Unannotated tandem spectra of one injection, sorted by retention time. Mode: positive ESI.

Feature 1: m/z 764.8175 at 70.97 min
507.6896[2]; 608.9413[14]; 633.7965[2]; 651.8857[3]; 686.0306[3]; 689.1229[4]; 690.0358[7]; 706.8011[4]; 712.1160[12]; 729.1583[5]; 730.0698[58]; 746.4249[10]; 747.2020[45]; 748.0270[100]

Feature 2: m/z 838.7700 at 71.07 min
95.0858[58]; 106.8892[42]; 174.1429[46]; 184.0734[100]; 235.8086[41]; 259.7753[47]; 285.3224[38]; 396.0110[39]; 538.4930[56]; 564.5090[57]; 565.5106[95]; 579.5113[63]; 773.5234[51]; 824.2811[41]

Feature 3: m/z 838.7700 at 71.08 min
537.7510[28]; 538.7386[73]; 539.7261[76]; 550.8248[18]; 551.7393[28]; 552.7448[24]; 553.7427[23]; 563.7465[19]; 564.7595[77]; 565.7448[100]; 566.7549[21]; 578.7458[48]; 579.7715[70]; 822.0575[30]

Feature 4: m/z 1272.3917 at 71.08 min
296.3307[10]; 300.3275[3]; 338.3780[10]; 352.3933[35]; 356.3882[59]; 590.6592[6]; 608.6689[100]; 646.7183[3]; 664.7313[96]; 711.6161[6]; 739.6394[3]; 820.7146[2]; 1163.0681[4]; 1247.3434[4]

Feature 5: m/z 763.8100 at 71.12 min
95.0113[6]; 135.0823[6]; 184.0733[100]; 185.0766[30]; 186.0771[12]; 217.1229[8]; 229.2166[13]; 259.2065[8]; 388.2122[6]; 428.4735[6]; 531.1990[6]; 608.6629[6]; 711.8236[6]; 745.8092[11]

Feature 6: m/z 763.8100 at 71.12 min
339.3228[4]; 495.6818[7]; 507.6549[10]; 535.7766[40]; 563.7777[4]; 578.8331[7]; 703.9341[5]; 706.0637[4]; 708.0929[4]; 711.0712[4]; 729.0232[27]; 745.1646[16]; 746.1023[64]; 747.0090[100]

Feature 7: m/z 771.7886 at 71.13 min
477.6635[7]; 505.7095[7]; 519.6940[9]; 533.7906[7]; 547.8572[7]; 561.8381[7]; 589.7250[6]; 603.8497[9]; 617.7783[8]; 645.9131[7]; 687.8799[9]; 736.0531[8]; 753.2356[12]; 754.0192[100]

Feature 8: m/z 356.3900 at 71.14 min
200.2292[30]; 204.0767[29]; 245.1157[18]; 246.0800[52]; 249.2980[19]; 264.7473[27]; 281.2567[57]; 287.2379[25]; 296.3297[100]; 297.2725[73]; 298.3407[63]; 312.6716[20]; 320.3747[99]; 335.8725[44]

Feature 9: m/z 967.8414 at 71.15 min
589.7043[5]; 667.8889[4]; 693.9519[4]; 907.3147[7]; 908.2294[15]; 909.3491[4]; 910.2101[13]; 911.1843[5]; 912.1875[12]; 922.3425[6]; 932.1952[11]; 949.2520[32]; 950.2357[100]; 951.1711[31]

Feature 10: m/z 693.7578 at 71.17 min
184.1660[12]; 203.1812[5]; 300.3488[13]; 524.3260[5]; 552.7031[11]; 608.8625[18]; 617.8178[4]; 635.7574[7]; 637.7267[6]; 646.9277[8]; 659.0141[8]; 674.9841[23]; 675.9032[70]; 676.9846[100]

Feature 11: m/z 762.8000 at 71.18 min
155.1178[3]; 184.0732[100]; 185.0766[15]; 186.0776[6]; 621.5509[2]; 649.6873[2]; 662.6019[2]; 744.7850[4]

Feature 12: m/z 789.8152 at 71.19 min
95.0851[4]; 97.1013[3]; 109.1013[5]; 111.1161[2]; 123.1172[3]; 124.9997[7]; 184.0731[100]; 185.0765[11]

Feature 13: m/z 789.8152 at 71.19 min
184.1650[21]; 533.7714[7]; 535.7076[18]; 561.6365[24]; 563.7684[6]; 604.6517[18]; 729.7697[6]; 733.1136[6]; 733.9106[8]; 754.0397[5]; 755.0168[5]; 771.0585[27]; 772.0410[100]; 773.0090[31]

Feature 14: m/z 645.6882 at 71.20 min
435.6720[12]; 449.7551[7]; 463.7280[12]; 491.6782[9]; 505.8152[7]; 519.7683[9]; 533.8045[7]; 547.8663[10]; 561.8198[9]; 575.8638[11]; 587.8214[5]; 589.8174[8]; 627.8834[100]; 628.9482[5]

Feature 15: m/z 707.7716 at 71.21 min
171.1169[31]; 184.0732[100]; 185.0763[14]; 203.1422[6]; 227.1786[17]; 245.1898[5]; 300.3250[15]; 301.3293[6]; 618.6908[11]; 619.6925[6]; 622.6807[10]; 623.6931[8]; 688.7784[6]; 689.7245[7]

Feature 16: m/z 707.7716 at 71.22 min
171.1523[15]; 184.1263[18]; 227.1944[13]; 245.2906[10]; 618.9080[7]; 623.0173[7]; 647.9484[15]; 662.0745[9]; 673.0015[7]; 675.9657[7]; 688.9370[64]; 689.9153[80]; 690.8823[100]; 691.6581[12]

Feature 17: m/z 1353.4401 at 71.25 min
608.9135[17]; 725.9218[24]; 739.8969[14]; 741.0465[21]; 747.0580[100]; 750.0010[12]; 751.9977[23]; 766.9748[21]; 767.9625[82]; 769.0648[11]; 770.0922[13]; 793.9794[24]; 795.9116[22]; 1336.6594[50]

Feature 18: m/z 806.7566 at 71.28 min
184.0731[100]; 185.0766[5]; 186.0782[3]; 217.1235[3]; 267.2679[15]; 268.2708[12]; 269.2742[3]; 296.3287[4]; 788.8556[2]

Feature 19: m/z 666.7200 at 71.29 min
95.0855[7]; 109.1007[7]; 184.0735[26]; 311.2927[6]; 338.3785[14]; 339.3812[21]; 352.3934[35]; 353.3965[57]; 354.3996[14]; 356.3885[75]; 357.3919[100]; 358.3955[28]; 647.7265[17]; 648.7268[11]

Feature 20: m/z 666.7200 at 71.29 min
328.6986[9]; 562.9852[10]; 606.8993[18]; 607.9003[9]; 609.7880[14]; 610.7838[50]; 620.8869[8]; 631.7717[14]; 648.0797[43]; 648.9078[100]; 649.8611[37]

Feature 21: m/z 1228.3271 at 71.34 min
609.0055[91]; 609.9083[34]; 611.8105[24]; 620.9102[83]; 622.0202[71]; 624.7800[100]; 625.9822[21]; 642.8408[25]; 652.7920[83]; 653.8440[18]; 666.8905[19]; 668.7567[25]; 680.8325[64]; 1211.5266[49]

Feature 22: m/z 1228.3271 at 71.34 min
606.9611[15]; 608.9696[81]; 621.0042[100]; 624.7974[25]; 625.8369[43]; 641.8558[26]; 651.8818[16]; 652.9756[10]; 653.8516[21]; 666.8318[30]; 667.9073[34]; 1168.3917[10]; 1196.3280[9]; 1210.5665[49]

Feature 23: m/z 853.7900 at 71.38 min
550.6868[3]; 551.6791[12]; 552.6932[40]; 553.6914[64]; 554.6920[48]; 577.7584[10]; 578.7452[56]; 579.7082[100]; 580.7053[87]; 581.8356[3]; 607.7239[9]; 608.8270[4]; 836.1124[8]; 837.0189[22]

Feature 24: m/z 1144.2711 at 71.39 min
536.7555[13]; 537.6057[13]; 582.8218[16]; 583.7241[16]; 609.0045[20]; 610.6809[21]; 677.3793[17]; 862.2689[14]; 891.8190[33]; 1084.4370[22]; 1098.6455[17]; 1108.4836[14]; 1126.4957[100]; 1127.1687[26]

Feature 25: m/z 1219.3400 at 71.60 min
203.8561[3]; 296.3317[12]; 297.3354[8]; 352.3914[7]; 353.3966[12]; 354.3994[3]; 591.6597[6]; 592.6699[5]; 608.6686[34]; 609.6721[100]; 610.6766[88]; 611.6787[33]; 1163.0656[3]; 1167.1576[3]

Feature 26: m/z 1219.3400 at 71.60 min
608.9417[31]; 609.9052[94]; 610.8760[100]; 611.8560[32]

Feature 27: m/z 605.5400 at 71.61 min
135.1758[29]; 149.1689[27]; 151.1907[20]; 321.3930[81]; 339.4213[56]; 340.4203[76]; 341.4181[41]; 348.4120[29]; 530.7142[100]; 531.7587[53]; 548.7698[30]; 576.8103[25]; 586.8333[19]

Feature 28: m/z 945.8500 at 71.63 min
577.7206[70]; 578.7692[25]; 603.9003[22]; 660.9789[22]; 662.8455[32]; 663.7291[29]; 689.0139[42]; 689.9414[21]; 888.2598[22]; 890.0845[38]; 910.3425[28]; 927.3347[100]; 928.2196[99]; 929.2375[34]

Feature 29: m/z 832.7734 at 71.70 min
106.9276[7]; 167.8964[7]; 183.2180[8]; 184.0730[100]; 263.2658[6]; 286.7611[7]; 301.0175[7]; 356.3855[11]; 392.9644[6]; 537.6419[6]; 543.6001[7]; 559.5121[7]; 604.3535[7]; 814.8674[15]

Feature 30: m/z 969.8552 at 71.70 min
649.9395[6]; 650.9500[11]; 667.8695[7]; 668.8356[10]; 909.2249[5]; 910.3073[7]; 911.3854[5]; 912.1378[5]; 914.1816[7]; 924.3671[4]; 934.3894[9]; 951.3304[37]; 952.2871[100]; 953.1858[20]

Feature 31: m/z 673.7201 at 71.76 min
151.1775[6]; 449.7049[6]; 477.6613[8]; 491.6824[7]; 505.7242[8]; 519.7470[9]; 533.8119[7]; 547.8780[9]; 561.7402[7]; 575.7960[5]; 589.9135[10]; 603.8598[9]; 617.5994[6]; 655.9243[100]

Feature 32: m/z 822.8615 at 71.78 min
523.6921[50]; 549.6712[91]; 551.7797[42]; 577.7992[51]; 735.0620[21]; 739.1057[13]; 752.1556[13]; 758.1575[40]; 766.9478[16]; 770.0640[18]; 788.1387[32]; 804.0377[13]; 805.0746[100]; 806.1472[33]

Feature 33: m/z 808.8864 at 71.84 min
535.7668[2]; 563.7477[2]; 711.9760[2]; 749.7629[5]; 753.0215[4]; 753.9596[12]; 755.9083[2]; 759.8199[3]; 773.0504[12]; 774.0419[14]; 790.4117[11]; 791.1119[100]; 792.1368[13]

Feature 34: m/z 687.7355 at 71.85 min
463.6776[14]; 477.6866[11]; 491.7050[12]; 505.7392[12]; 519.7584[10]; 533.6800[8]; 547.7813[14]; 561.7776[13]; 575.8593[10]; 589.9301[13]; 603.8786[14]; 617.9639[9]; 631.9058[15]; 669.9507[100]

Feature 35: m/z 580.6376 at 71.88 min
562.8629[100]; 563.8690[72]

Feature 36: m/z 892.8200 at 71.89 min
577.7220[23]; 578.7037[34]; 579.7241[40]; 590.7272[23]; 591.7346[55]; 592.7317[96]; 593.7477[100]; 604.7163[29]; 605.7313[39]; 606.7746[22]; 607.7418[30]; 618.7529[26]; 619.8371[38]; 876.0645[48]

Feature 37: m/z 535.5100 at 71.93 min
149.1565[20]; 155.2032[15]; 163.2094[17]; 191.1958[15]; 225.2361[38]; 295.3518[13]; 516.7031[19]; 517.6805[100]; 518.7401[24]

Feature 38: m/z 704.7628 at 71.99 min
184.1257[13]; 436.7209[3]; 563.8432[5]; 579.7338[3]; 646.8795[5]; 659.0556[4]; 668.0885[3]; 668.9254[6]; 670.0439[11]; 686.0092[9]; 686.9484[56]; 687.9609[100]; 689.0001[3]; 689.9863[3]

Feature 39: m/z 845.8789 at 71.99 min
184.1702[8]; 561.7893[6]; 562.7589[8]; 563.7496[6]; 589.8402[7]; 590.7979[9]; 591.9210[6]; 608.8605[20]; 609.8951[100]; 660.8646[12]; 789.9385[9]; 810.1344[10]; 828.0966[86]; 829.1267[18]

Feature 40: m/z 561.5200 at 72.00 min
125.1521[6]; 219.2648[5]; 361.7004[2]; 365.6982[4]; 379.7138[3]; 407.7847[3]; 421.7191[2]; 435.6655[3]; 477.7379[5]; 487.7374[4]; 505.7803[2]; 542.6917[5]; 543.8060[100]; 544.7502[4]

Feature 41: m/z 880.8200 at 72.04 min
551.7100[7]; 552.7426[24]; 553.7328[20]; 577.8093[19]; 578.7405[74]; 579.7644[100]; 580.7703[63]; 581.7811[73]; 605.8135[17]; 606.8057[77]; 607.7865[81]; 862.2002[10]; 863.1705[19]; 864.0640[28]

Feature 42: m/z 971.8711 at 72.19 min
669.9600[5]; 670.9094[6]; 817.2185[5]; 911.2222[10]; 912.1542[8]; 913.2551[10]; 914.3499[6]; 915.2577[7]; 916.0802[9]; 936.2970[11]; 937.2543[8]; 953.2753[72]; 954.2416[100]; 955.2419[33]

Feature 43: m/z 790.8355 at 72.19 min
97.1013[2]; 110.9141[2]; 123.1172[4]; 184.0731[100]; 185.0769[11]; 186.0781[5]; 300.3254[4]; 330.8002[3]; 533.5869[3]; 534.5935[5]; 538.5912[28]; 605.5582[5]; 628.3124[3]; 772.8212[7]

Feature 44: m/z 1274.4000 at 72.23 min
352.3935[2]; 619.6945[2]; 636.7009[49]; 637.7050[100]; 638.7081[50]

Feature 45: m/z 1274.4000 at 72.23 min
636.9371[60]; 637.9076[100]; 638.8838[45]

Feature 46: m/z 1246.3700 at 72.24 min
296.3309[14]; 297.3341[8]; 324.3624[12]; 325.3653[8]; 352.3936[24]; 353.3969[18]; 591.6616[8]; 608.6693[51]; 609.6730[100]; 610.6768[47]; 619.6929[6]; 636.7008[48]; 637.7047[99]; 638.7077[52]

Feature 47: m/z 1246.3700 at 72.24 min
608.9047[51]; 609.8981[92]; 610.8928[42]; 636.9586[54]; 637.9324[100]; 638.9074[51]

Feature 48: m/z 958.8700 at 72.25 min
603.7797[16]; 604.7350[29]; 605.7643[15]; 629.7953[14]; 630.7771[35]; 631.7838[31]; 632.8123[31]; 633.8645[18]; 657.8344[39]; 658.8350[95]; 659.8225[67]; 660.8351[15]; 941.1705[82]; 942.1420[100]

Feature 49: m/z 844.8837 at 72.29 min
184.1895[8]; 520.8123[4]; 588.8129[6]; 608.8752[100]; 659.8105[30]; 701.7706[5]; 784.7576[7]; 787.0341[4]; 789.0604[36]; 809.1113[5]; 810.1694[14]; 813.0913[8]; 827.0864[80]; 828.0876[74]

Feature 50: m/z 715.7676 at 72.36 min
477.7868[7]; 505.7137[9]; 519.7943[8]; 533.8352[8]; 547.7334[10]; 561.8705[11]; 575.8289[10]; 589.9208[10]; 603.8757[8]; 631.9192[9]; 645.9458[9]; 696.9456[10]; 697.9513[100]; 698.9106[7]

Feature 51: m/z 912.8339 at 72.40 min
561.7322[10]; 563.8310[11]; 589.8123[15]; 627.7700[10]; 628.9829[8]; 629.8148[53]; 655.9517[8]; 854.2250[13]; 855.1913[11]; 856.1759[11]; 857.2461[9]; 894.2429[52]; 895.2893[85]; 896.1309[100]

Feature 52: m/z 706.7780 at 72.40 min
184.0731[18]; 323.3307[1]; 338.3781[9]; 351.3614[2]; 352.3931[12]; 356.3883[60]; 688.7708[4]; 706.7802[100]

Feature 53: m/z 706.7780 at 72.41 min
184.0902[8]; 323.3933[4]; 357.4065[13]; 552.7480[5]; 636.0734[4]; 646.9697[5]; 671.7037[5]; 687.9816[8]; 688.9744[83]; 689.9424[100]

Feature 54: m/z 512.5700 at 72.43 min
90.8722[2]; 151.9474[2]; 266.0183[2]; 330.8670[2]; 345.2130[2]; 356.3878[24]; 357.3917[95]; 358.3948[100]; 392.3365[2]; 426.8897[2]

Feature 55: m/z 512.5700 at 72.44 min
341.6706[31]; 359.9353[50]; 361.2007[9]; 367.7180[8]; 371.6681[12]; 400.4696[11]; 424.4795[8]; 440.7860[11]; 456.8186[8]; 465.7577[8]; 494.4712[100]; 495.5889[45]; 504.2530[7]; 510.6086[9]

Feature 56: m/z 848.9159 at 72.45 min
549.7859[32]; 551.7668[9]; 575.7316[19]; 577.8004[26]; 580.9334[8]; 603.8016[6]; 663.8130[8]; 773.9690[7]; 790.9747[7]; 793.9844[5]; 796.0914[17]; 814.2555[53]; 831.0515[68]; 832.1390[100]

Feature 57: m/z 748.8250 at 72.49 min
184.0788[2]; 607.8000[4]; 651.0363[3]; 688.9973[3]; 692.9657[2]; 712.9503[2]; 714.0160[4]; 730.9180[39]; 731.9700[100]

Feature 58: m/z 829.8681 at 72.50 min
577.5438[5]; 746.1205[3]; 755.9841[2]; 770.0991[6]; 772.1915[7]; 774.0774[7]; 784.0997[2]; 786.1453[3]; 788.1937[4]; 794.1533[20]; 798.2069[3]; 811.2963[5]; 812.1384[100]; 813.1246[5]

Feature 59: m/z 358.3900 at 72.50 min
339.3819[72]; 340.3849[10]; 358.3954[100]

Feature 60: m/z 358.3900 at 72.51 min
92.9998[2]; 122.0129[2]; 218.0394[3]; 224.8609[5]; 269.2453[3]; 288.9132[4]; 298.3266[2]; 338.7076[100]

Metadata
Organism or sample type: Homo sapiens
Mass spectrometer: LTQ Orbitrap Velos
Study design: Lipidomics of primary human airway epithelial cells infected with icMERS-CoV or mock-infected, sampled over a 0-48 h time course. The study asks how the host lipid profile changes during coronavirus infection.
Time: 12 h
Method: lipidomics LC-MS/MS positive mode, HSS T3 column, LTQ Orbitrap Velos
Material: primary human airway epithelial cells
Treatment: mock infection
Title: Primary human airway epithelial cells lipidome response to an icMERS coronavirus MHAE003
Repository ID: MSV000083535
